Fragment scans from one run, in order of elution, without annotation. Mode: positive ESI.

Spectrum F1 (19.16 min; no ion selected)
+++ (30-100%): m/z 524.5	524.8	524.1	525.3	550.4	550.6	610.2

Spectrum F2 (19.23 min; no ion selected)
+++ (30-100%): m/z 523.9	524.5	524.8	834.6

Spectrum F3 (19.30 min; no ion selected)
+++ (30-100%): m/z 524.5	524.1	524.9
++ (5-30%): m/z 525.5	525.8	526.7	664.8

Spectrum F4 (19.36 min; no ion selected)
+++ (30-100%): m/z 432.0	524.2	524.5	523.9	525.1

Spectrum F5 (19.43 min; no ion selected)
+++ (30-100%): m/z 465.5	524.0	524.5	524.8	525.0	525.6	526.4	550.7

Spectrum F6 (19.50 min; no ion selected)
+++ (30-100%): m/z 524.3	525.5	524.6	524.9	550.3	691.6	780.6	828.6

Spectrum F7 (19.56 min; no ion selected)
+++ (30-100%): m/z 524.7	526.7	617.3	499.2	524.2	524.5	830.9

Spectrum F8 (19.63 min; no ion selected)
+++ (30-100%): m/z 550.5	524.2	524.5	524.8	525.5	551.4	667.1	696.6	851.2

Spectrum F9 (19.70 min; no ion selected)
+++ (30-100%): m/z 524.4	550.6	551.3	752.4

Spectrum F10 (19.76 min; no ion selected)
+++ (30-100%): m/z 499.2	524.6	664.3	843.8

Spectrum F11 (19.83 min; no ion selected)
+++ (30-100%): m/z 524.5	524.9	523.7	524.2	525.5	526.8	664.8	676.6	751.3

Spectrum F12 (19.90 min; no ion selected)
+++ (30-100%): m/z 524.0	524.5	525.9	550.7	590.8

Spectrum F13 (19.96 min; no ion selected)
+++ (30-100%): m/z 512.0	524.0	525.4	549.8

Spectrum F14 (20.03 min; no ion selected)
+++ (30-100%): m/z 524.6	703.5

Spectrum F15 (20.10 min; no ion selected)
+++ (30-100%): m/z 524.2	436.8	524.6	648.6

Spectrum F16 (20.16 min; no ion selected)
+++ (30-100%): m/z 417.3	524.2	550.9	666.7

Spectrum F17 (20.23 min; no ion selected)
+++ (30-100%): m/z 524.8	524.6
++ (5-30%): m/z 431.7	499.4	524.2	524.4	587.9

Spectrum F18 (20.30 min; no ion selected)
+++ (30-100%): m/z 524.6

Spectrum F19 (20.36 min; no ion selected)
+++ (30-100%): m/z 524.7	427.4	550.5	550.8	761.7

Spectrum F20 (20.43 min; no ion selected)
+++ (30-100%): m/z 551.4	524.0	524.6	676.1	676.3

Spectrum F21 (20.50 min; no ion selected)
+++ (30-100%): m/z 550.6	676.1	782.7

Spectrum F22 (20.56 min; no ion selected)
+++ (30-100%): m/z 550.3	553.1	648.3

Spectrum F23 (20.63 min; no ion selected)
+++ (30-100%): m/z 421.7	513.7	524.6	549.9	602.9	676.8

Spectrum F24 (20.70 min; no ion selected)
+++ (30-100%): m/z 550.5	622.5	1058.9

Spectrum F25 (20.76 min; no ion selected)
+++ (30-100%): m/z 510.7	677.0	698.9	1057.7

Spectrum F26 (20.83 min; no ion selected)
+++ (30-100%): m/z 550.0	942.4

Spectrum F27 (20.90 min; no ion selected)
+++ (30-100%): m/z 694.9	524.7	525.3	550.5

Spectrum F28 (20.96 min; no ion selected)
+++ (30-100%): m/z 511.1	525.8	551.4	677.5

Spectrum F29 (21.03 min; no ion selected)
+++ (30-100%): m/z 488.1	760.4

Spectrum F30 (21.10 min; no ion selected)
+++ (30-100%): m/z 552.0

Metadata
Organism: Mus musculus
Acquired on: ABI Sciex 4000 QTrap
Material: cultured mouse embryonic fibroblasts
Method: reversed phase, PC detection
Sample: chromatography: Reversed phase; Aquity BEH C18 (150 × 1.0 mm, 1.7 μm)
Project: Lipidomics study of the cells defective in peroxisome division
